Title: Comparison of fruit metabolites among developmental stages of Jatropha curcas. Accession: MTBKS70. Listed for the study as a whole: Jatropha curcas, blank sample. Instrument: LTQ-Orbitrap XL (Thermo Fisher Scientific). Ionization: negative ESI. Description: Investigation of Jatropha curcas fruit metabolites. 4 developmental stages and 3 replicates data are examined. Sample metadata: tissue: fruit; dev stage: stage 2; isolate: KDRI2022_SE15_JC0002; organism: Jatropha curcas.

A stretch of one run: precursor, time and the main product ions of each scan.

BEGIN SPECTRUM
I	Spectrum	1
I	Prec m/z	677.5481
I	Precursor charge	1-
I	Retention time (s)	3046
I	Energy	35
|Product m/z|RA|
|:-:|:-:|
|641.4896|100|
|645.0408|65|
|522.7363|43|
|659.7469|19|
|600.7327|16|
|644.2156|15|
|509.3815|14|
|369.9869|13|
|658.5994|13|
|633.4500|12|
|619.4387|8|
END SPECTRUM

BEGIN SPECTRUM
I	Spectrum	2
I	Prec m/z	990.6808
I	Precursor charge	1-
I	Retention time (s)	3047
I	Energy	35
|Product m/z|RA|
|:-:|:-:|
|933.1846|100|
|954.4404|65|
|919.7583|49|
|805.8849|23|
|955.3679|22|
|837.9614|21|
|604.2319|20|
|738.2953|20|
|739.0858|19|
|970.4651|15|
|915.8719|13|
END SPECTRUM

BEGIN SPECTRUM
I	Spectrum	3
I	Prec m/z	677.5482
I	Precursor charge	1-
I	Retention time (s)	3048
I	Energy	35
|Product m/z|RA|
|:-:|:-:|
|641.2055|100|
|641.9826|57|
|644.7259|54|
|645.4142|48|
|660.7229|25|
|390.4609|25|
|596.1728|24|
|364.2871|20|
|585.4569|18|
|228.1633|17|
|633.3869|13|
|454.9292|12|
END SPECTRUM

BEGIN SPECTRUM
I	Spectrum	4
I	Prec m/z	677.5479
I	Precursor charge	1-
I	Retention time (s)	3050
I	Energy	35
|Product m/z|RA|
|:-:|:-:|
|659.3568|100|
|645.1803|82|
|660.2453|45|
|641.5546|42|
|507.9206|39|
|411.4476|39|
|562.1625|38|
|457.1219|34|
|623.3841|32|
|661.5110|21|
|475.1082|14|
|581.5535|14|
|600.6274|12|
|543.2425|10|
|469.2880|9|
END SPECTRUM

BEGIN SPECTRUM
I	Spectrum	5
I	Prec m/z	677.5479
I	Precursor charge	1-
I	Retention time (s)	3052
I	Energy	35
|Product m/z|RA|
|:-:|:-:|
|641.5146|100|
|645.2176|82|
|660.0930|77|
|643.2844|38|
|637.1390|28|
|633.4395|23|
|612.7669|17|
|600.0281|17|
|538.4139|16|
END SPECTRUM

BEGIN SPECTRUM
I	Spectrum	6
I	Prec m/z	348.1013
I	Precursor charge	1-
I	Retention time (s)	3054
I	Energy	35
|Product m/z|RA|
|:-:|:-:|
|207.0626|100|
|304.1166|77|
END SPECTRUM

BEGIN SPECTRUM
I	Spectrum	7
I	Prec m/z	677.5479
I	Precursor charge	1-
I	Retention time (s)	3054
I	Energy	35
|Product m/z|RA|
|:-:|:-:|
|645.2596|100|
|454.1160|70|
|599.4255|66|
|644.2713|60|
|641.5828|53|
|589.4648|51|
|634.5971|49|
|659.1011|45|
|397.0298|41|
|367.3544|38|
|613.2182|38|
|455.4060|36|
|590.9030|30|
|479.6591|28|
|620.8109|22|
|612.3940|22|
|608.0737|21|
|633.8659|21|
END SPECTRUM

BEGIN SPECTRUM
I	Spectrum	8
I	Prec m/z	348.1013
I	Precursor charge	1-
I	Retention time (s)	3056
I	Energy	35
|Product m/z|RA|
|:-:|:-:|
|207.1368|100|
|304.1246|86|
END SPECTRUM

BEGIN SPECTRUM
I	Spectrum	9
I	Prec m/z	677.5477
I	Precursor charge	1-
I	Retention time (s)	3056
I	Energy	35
|Product m/z|RA|
|:-:|:-:|
|659.8284|100|
|645.2928|83|
|457.0599|69|
|641.8912|60|
|407.1970|34|
|603.6673|27|
|454.0449|25|
|539.6340|22|
|660.5517|22|
|599.5129|21|
|644.2134|18|
|650.7894|18|
|621.6850|16|
|600.6152|15|
|594.0848|12|
|623.1412|11|
END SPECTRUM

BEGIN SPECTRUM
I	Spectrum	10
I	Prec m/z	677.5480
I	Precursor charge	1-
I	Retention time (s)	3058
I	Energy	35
|Product m/z|RA|
|:-:|:-:|
|658.5568|100|
|612.9815|79|
|641.8258|59|
|644.2817|59|
|640.9112|56|
|581.2689|53|
|659.2629|39|
|644.9745|33|
|393.4011|30|
|623.1907|27|
|471.6732|23|
END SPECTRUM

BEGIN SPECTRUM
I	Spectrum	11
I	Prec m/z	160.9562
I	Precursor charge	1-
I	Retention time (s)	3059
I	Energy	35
|Product m/z|RA|
|:-:|:-:|
|124.9403|100|
END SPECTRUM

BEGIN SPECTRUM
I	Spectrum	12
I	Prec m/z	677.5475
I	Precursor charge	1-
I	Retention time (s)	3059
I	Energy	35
|Product m/z|RA|
|:-:|:-:|
|645.3045|100|
|641.8528|56|
|657.2075|52|
|659.3538|49|
|397.2692|43|
|600.4269|41|
|271.0837|34|
|393.2825|30|
|621.5508|30|
|605.1363|27|
|277.2154|27|
|455.1328|27|
|603.9200|26|
|633.8392|25|
|549.2451|24|
|613.0792|21|
|633.1890|21|
|658.2012|16|
END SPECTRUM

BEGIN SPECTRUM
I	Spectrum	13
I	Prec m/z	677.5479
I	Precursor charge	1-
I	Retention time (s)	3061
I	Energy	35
|Product m/z|RA|
|:-:|:-:|
|645.2891|100|
|641.5042|68|
|639.2450|56|
|516.9520|43|
|633.4712|42|
|618.5798|38|
|658.9166|32|
|603.1212|32|
|619.5040|31|
|593.0063|24|
|621.4205|20|
|615.4166|18|
|353.1785|18|
|612.9250|16|
|599.4799|14|
END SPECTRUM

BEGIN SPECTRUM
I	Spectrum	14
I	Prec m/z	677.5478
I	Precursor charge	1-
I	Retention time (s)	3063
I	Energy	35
|Product m/z|RA|
|:-:|:-:|
|659.5702|100|
|645.2164|83|
|635.1017|56|
|600.6091|46|
|363.4444|46|
|585.3946|32|
|638.5444|25|
|619.1606|20|
|641.4164|20|
END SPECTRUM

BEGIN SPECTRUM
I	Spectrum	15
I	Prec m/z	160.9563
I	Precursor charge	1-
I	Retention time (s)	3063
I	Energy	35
|Product m/z|RA|
|:-:|:-:|
|124.9509|100|
END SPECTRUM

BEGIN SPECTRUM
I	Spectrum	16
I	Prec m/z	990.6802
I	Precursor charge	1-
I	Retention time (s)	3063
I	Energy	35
|Product m/z|RA|
|:-:|:-:|
|936.1306|100|
|881.8273|79|
|729.8417|67|
|464.9422|62|
|919.5520|58|
|953.7241|53|
|970.2806|48|
|870.1974|43|
|922.2241|31|
|971.3522|29|
END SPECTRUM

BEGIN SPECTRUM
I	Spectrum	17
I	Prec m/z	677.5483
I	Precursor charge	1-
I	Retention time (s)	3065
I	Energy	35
|Product m/z|RA|
|:-:|:-:|
|457.3550|100|
|657.4582|81|
|632.0784|74|
|623.2779|59|
|613.0735|47|
|633.4864|46|
|600.8843|33|
|615.7161|30|
|465.8438|30|
|660.3687|26|
|645.0677|24|
|659.4883|24|
|328.1495|18|
|605.6514|18|
|477.7687|16|
END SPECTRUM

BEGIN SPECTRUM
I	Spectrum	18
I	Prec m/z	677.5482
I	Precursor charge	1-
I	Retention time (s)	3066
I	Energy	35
|Product m/z|RA|
|:-:|:-:|
|455.4457|100|
|659.7717|76|
|575.0964|74|
|660.7147|59|
|630.9108|57|
|633.3135|56|
|641.5303|49|
|457.1540|42|
|568.4413|34|
|623.2347|32|
|600.3079|27|
|617.7787|27|
|311.2078|25|
|510.4905|17|
END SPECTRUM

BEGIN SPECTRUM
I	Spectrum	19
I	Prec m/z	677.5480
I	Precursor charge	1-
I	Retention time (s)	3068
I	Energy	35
|Product m/z|RA|
|:-:|:-:|
|623.6770|100|
|475.0870|89|
|456.3742|31|
|311.3202|29|
|641.5263|25|
|659.7192|23|
|645.1479|19|
|647.5598|19|
END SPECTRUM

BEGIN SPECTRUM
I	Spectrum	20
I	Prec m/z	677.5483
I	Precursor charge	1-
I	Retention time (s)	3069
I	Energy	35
|Product m/z|RA|
|:-:|:-:|
|645.3619|100|
|621.3096|77|
|633.4949|73|
|600.4086|63|
|641.3535|60|
|617.3882|53|
|604.4912|47|
|397.4144|33|
|254.9536|32|
|603.5748|30|
|587.3052|25|
|605.2128|20|
|210.1482|18|
END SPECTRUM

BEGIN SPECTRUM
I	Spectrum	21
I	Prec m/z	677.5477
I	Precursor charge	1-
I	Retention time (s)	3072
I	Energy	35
|Product m/z|RA|
|:-:|:-:|
|645.3712|100|
|641.6985|98|
|406.4802|62|
|644.4915|47|
|539.7006|25|
|605.5029|23|
|409.2960|23|
|623.6234|23|
|593.0110|20|
|657.3316|19|
|521.1187|17|
|599.6385|13|
END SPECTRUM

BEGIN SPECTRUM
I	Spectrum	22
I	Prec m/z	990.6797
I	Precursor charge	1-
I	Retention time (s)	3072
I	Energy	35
|Product m/z|RA|
|:-:|:-:|
|954.3861|100|
|528.0686|74|
|931.6307|50|
|972.1597|34|
|971.0840|26|
|549.4386|20|
|939.1462|16|
|582.5911|14|
END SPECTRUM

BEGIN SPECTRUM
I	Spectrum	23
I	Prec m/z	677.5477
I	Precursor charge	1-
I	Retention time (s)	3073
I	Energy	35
|Product m/z|RA|
|:-:|:-:|
|641.4927|100|
|645.1369|95|
|623.4437|87|
|659.2483|86|
|599.2628|79|
|413.3330|44|
|633.6267|44|
|505.6683|40|
|379.1187|37|
|612.9634|31|
|648.6021|29|
|593.3040|23|
|592.5458|18|
END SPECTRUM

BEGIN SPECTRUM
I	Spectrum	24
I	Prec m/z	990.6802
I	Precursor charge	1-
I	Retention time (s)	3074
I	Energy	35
|Product m/z|RA|
|:-:|:-:|
|946.5714|100|
|972.7690|54|
|835.2083|43|
|860.0352|40|
|954.5667|32|
|971.4578|28|
END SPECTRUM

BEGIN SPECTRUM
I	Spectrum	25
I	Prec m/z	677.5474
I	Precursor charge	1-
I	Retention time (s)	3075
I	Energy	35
|Product m/z|RA|
|:-:|:-:|
|454.3147|100|
|641.4453|63|
|660.4422|54|
|491.2048|38|
|499.5228|35|
|617.5065|30|
|457.1620|30|
|645.4614|24|
|616.2159|23|
|594.5934|18|
|599.5862|16|
|393.3411|9|
END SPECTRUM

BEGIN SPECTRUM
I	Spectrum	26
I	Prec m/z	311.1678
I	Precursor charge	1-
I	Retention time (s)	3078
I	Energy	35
|Product m/z|RA|
|:-:|:-:|
|183.0776|100|
|184.0453|99|
|247.2322|8|
END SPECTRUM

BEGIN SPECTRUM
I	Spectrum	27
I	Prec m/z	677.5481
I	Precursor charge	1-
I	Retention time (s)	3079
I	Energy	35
|Product m/z|RA|
|:-:|:-:|
|659.6469|100|
|414.0114|67|
|632.3651|52|
|535.6043|48|
|658.7019|39|
|603.3757|36|
|642.0990|34|
|612.8430|34|
|452.1356|33|
|645.0145|25|
|619.7401|22|
|593.3533|20|
|634.5977|17|
|657.0486|17|
|339.2885|17|
END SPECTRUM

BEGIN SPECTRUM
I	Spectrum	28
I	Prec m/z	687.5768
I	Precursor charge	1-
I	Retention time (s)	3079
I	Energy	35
|Product m/z|RA|
|:-:|:-:|
|641.6038|100|
END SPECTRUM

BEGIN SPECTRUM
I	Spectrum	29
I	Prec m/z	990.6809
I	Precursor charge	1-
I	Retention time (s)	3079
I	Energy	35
|Product m/z|RA|
|:-:|:-:|
|954.3546|100|
|971.1285|54|
|737.2247|35|
|933.3903|28|
|958.5801|22|
|952.8867|19|
|692.0495|17|
|596.4325|15|
|972.9138|11|
|971.7473|11|
|938.9183|10|
END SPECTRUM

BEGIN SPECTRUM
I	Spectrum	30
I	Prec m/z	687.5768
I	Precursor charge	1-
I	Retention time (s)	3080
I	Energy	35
|Product m/z|RA|
|:-:|:-:|
|641.5520|100|
END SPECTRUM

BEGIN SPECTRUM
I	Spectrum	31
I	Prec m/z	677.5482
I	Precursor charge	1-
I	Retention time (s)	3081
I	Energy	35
|Product m/z|RA|
|:-:|:-:|
|633.3113|100|
|623.4427|65|
|599.7473|63|
|657.4110|57|
|659.7060|45|
|441.3479|43|
|415.1462|38|
|457.2192|30|
|411.7864|27|
|612.9184|24|
|416.9882|18|
|640.2574|17|
|645.0551|16|
END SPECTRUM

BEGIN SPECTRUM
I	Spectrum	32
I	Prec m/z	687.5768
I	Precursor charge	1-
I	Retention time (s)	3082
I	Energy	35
|Product m/z|RA|
|:-:|:-:|
|641.5357|100|
END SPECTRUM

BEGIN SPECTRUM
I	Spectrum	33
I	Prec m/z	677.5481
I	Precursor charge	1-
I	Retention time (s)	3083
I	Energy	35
|Product m/z|RA|
|:-:|:-:|
|641.2052|100|
|659.5994|76|
|613.1425|67|
|475.2408|63|
|509.8234|42|
|367.7078|40|
|623.5599|38|
|547.4031|36|
|630.2442|34|
|413.2787|34|
|579.5322|31|
|633.7656|31|
|632.7176|31|
|657.0845|29|
|615.5412|27|
|483.2877|25|
|645.2541|23|
|617.8619|22|
END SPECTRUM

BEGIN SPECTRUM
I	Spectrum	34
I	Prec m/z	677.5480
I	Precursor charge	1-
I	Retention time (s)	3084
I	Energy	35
|Product m/z|RA|
|:-:|:-:|
|641.5472|100|
|613.0367|86|
|619.3702|75|
|600.7634|63|
|645.3750|44|
|559.3926|43|
|448.9279|28|
|615.6281|28|
|277.0672|26|
|647.9595|23|
|576.9243|23|
|659.4813|23|
|547.0146|22|
|337.1928|20|
|493.3659|19|
|623.5264|14|
END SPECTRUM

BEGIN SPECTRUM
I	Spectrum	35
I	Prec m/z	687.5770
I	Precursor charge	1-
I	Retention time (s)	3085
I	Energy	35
|Product m/z|RA|
|:-:|:-:|
|641.5594|100|
END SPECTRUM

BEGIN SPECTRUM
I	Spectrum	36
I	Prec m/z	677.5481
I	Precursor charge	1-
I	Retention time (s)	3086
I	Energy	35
|Product m/z|RA|
|:-:|:-:|
|641.4151|100|
|530.5897|42|
|621.3755|36|
|524.5869|35|
|596.4406|31|
|600.8887|25|
|436.8625|23|
|644.3893|20|
|642.1141|18|
|581.2197|17|
|277.3477|16|
|365.6743|16|
|273.1156|16|
END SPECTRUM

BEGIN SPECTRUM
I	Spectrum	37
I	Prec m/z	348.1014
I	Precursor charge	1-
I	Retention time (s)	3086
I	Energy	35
|Product m/z|RA|
|:-:|:-:|
|206.9998|100|
|304.0688|93|
END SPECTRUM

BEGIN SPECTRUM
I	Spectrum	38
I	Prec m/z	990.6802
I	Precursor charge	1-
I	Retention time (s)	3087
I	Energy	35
|Product m/z|RA|
|:-:|:-:|
|954.5306|100|
|722.2611|100|
|972.1973|87|
|946.5525|87|
|526.2249|83|
|764.1420|79|
|779.0052|78|
|649.2673|74|
|970.8140|57|
|932.9590|48|
|734.3785|35|
END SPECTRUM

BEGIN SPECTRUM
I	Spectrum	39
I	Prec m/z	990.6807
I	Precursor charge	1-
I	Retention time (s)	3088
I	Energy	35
|Product m/z|RA|
|:-:|:-:|
|954.4746|100|
|663.8109|66|
|938.9130|45|
|953.5378|29|
|807.1107|20|
|806.3828|19|
|970.6262|17|
|859.7572|16|
|971.8652|16|
|972.4697|13|
|289.2906|13|
|762.7779|13|
END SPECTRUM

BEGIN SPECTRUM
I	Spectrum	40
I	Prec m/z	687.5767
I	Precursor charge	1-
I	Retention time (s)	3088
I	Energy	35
|Product m/z|RA|
|:-:|:-:|
|641.5694|100|
END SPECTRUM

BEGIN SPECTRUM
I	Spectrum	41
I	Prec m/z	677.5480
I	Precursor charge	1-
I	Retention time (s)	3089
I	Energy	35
|Product m/z|RA|
|:-:|:-:|
|641.3780|100|
|645.4269|66|
|255.2903|36|
|461.2513|34|
|614.9292|34|
|270.3268|30|
|600.5606|30|
|430.5034|24|
|423.2463|23|
|659.5815|23|
|393.1704|22|
|458.1720|22|
|459.1852|19|
|457.4127|15|
|644.0795|15|
|485.7838|15|
END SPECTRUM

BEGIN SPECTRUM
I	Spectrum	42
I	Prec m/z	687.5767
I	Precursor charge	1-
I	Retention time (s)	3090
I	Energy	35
|Product m/z|RA|
|:-:|:-:|
|641.5764|100|
END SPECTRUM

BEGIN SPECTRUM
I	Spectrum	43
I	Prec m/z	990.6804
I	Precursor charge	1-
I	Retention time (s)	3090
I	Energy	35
|Product m/z|RA|
|:-:|:-:|
|932.6488|100|
|722.2822|56|
|936.3191|48|
|914.4171|44|
|971.4536|41|
|954.7437|37|
|594.3033|35|
|451.4167|31|
|812.5804|31|
|713.5961|28|
|888.7863|26|
|777.5116|22|
|493.5546|22|
END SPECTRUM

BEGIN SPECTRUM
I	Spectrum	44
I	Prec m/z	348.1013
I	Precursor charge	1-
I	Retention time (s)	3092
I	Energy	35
|Product m/z|RA|
|:-:|:-:|
|207.1254|100|
|304.0916|84|
END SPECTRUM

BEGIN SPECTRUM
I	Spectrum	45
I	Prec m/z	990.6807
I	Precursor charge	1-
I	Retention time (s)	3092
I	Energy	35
|Product m/z|RA|
|:-:|:-:|
|806.0320|100|
|933.4751|90|
|947.1775|81|
|658.4142|60|
|806.7488|51|
|842.4352|47|
|886.6863|47|
|807.5566|44|
|938.8369|44|
|714.3468|40|
|322.0416|37|
|954.7748|34|
|932.4489|34|
END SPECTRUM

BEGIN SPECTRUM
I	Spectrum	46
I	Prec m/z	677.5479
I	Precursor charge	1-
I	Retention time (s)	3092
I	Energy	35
|Product m/z|RA|
|:-:|:-:|
|659.5121|100|
|641.5102|90|
|644.6500|60|
|631.2622|59|
|600.5792|46|
|487.5338|42|
|614.4318|32|
|643.3275|29|
|300.0070|28|
|277.2018|25|
|517.1119|25|
|645.3390|23|
|467.1692|23|
|203.1986|19|
|632.5832|18|
|417.6677|18|
|677.5524|17|
|593.1971|16|
END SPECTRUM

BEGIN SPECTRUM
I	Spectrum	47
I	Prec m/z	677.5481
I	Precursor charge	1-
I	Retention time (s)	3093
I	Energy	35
|Product m/z|RA|
|:-:|:-:|
|641.4475|100|
|630.9539|61|
|457.1091|36|
|521.7899|36|
|633.6806|27|
|548.8853|25|
|659.2214|24|
|600.1772|24|
|645.5186|21|
|581.2877|16|
|615.3961|16|
END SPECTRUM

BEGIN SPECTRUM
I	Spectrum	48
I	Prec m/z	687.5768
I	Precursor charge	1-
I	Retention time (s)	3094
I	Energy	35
|Product m/z|RA|
|:-:|:-:|
|641.5032|100|
END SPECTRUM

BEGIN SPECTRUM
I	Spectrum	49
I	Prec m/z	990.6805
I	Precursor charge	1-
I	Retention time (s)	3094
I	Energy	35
|Product m/z|RA|
|:-:|:-:|
|990.6890|100|
|733.5453|74|
|954.7307|59|
|947.0846|58|
|494.4329|50|
|971.9127|50|
|807.3253|42|
|278.2374|38|
END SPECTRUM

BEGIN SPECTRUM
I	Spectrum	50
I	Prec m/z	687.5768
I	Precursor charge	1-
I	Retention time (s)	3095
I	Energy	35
|Product m/z|RA|
|:-:|:-:|
|641.5132|100|
END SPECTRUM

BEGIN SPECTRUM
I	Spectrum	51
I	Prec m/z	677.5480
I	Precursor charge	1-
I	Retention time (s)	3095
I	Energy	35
|Product m/z|RA|
|:-:|:-:|
|641.4291|100|
|659.2549|76|
|623.3909|66|
|600.9905|36|
|617.4906|33|
|375.0004|29|
|537.7369|22|
|630.9112|20|
|633.3593|18|
|647.5226|17|
|535.0988|15|
|605.3414|13|
|393.4149|13|
|657.5533|12|
END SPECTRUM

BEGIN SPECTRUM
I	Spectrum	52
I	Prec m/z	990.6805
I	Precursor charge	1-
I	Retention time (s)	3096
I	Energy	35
|Product m/z|RA|
|:-:|:-:|
|954.6073|100|
|930.8097|94|
|701.1646|84|
|884.6681|74|
|807.2200|68|
|660.2985|63|
|971.8396|58|
END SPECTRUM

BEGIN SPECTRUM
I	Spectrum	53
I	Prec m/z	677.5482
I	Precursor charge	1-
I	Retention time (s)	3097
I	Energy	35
|Product m/z|RA|
|:-:|:-:|
|641.4042|100|
|592.9290|63|
|599.4468|54|
|539.2285|51|
|375.0123|47|
|623.0997|47|
|483.5421|46|
|619.3067|43|
|477.7635|43|
|600.5303|40|
|630.8643|40|
|255.2671|34|
|535.5421|32|
|659.6735|29|
END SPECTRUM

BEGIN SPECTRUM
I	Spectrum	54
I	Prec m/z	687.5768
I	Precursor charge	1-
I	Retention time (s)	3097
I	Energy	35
|Product m/z|RA|
|:-:|:-:|
|641.5296|100|
END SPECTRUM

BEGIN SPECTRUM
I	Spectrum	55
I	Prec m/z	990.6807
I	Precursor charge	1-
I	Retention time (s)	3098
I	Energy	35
|Product m/z|RA|
|:-:|:-:|
|954.3392|100|
|547.2489|36|
|749.2185|30|
|972.3071|28|
|932.9305|20|
|737.1740|17|
|679.1713|16|
|891.2313|16|
|806.3160|15|
|884.4050|15|
|658.9877|13|
|970.1484|11|
|531.7090|9|
END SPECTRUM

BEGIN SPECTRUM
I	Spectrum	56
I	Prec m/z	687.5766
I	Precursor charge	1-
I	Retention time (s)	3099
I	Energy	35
|Product m/z|RA|
|:-:|:-:|
|641.5728|100|
END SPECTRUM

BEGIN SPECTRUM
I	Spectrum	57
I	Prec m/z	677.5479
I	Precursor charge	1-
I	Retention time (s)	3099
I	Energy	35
|Product m/z|RA|
|:-:|:-:|
|641.3687|100|
|659.5209|56|
|633.8726|49|
|657.4754|29|
|575.4940|28|
|228.1759|25|
|256.2115|24|
|631.1209|23|
|600.9667|21|
|645.7862|16|
|523.2639|12|
|290.0184|12|
END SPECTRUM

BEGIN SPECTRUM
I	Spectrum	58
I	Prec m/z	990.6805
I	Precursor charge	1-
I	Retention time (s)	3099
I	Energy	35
|Product m/z|RA|
|:-:|:-:|
|933.0378|100|
|971.9358|40|
|805.6993|31|
|954.6223|29|
|779.3621|26|
|710.2433|24|
|946.1973|21|
|728.2149|21|
|881.8394|17|
|933.7861|15|
END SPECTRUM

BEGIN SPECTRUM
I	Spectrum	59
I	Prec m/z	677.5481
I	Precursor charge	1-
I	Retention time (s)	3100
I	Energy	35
|Product m/z|RA|
|:-:|:-:|
|657.4267|100|
|633.6018|94|
|659.5185|88|
|641.5276|57|
|587.5261|54|
|393.2472|37|
|639.0575|37|
|645.1733|35|
|581.3104|30|
|375.0893|29|
|622.9857|29|
|591.2944|20|
|218.8139|20|
END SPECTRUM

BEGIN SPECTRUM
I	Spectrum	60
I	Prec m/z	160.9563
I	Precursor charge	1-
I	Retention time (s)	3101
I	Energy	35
|Product m/z|RA|
|:-:|:-:|
|124.9839|100|
END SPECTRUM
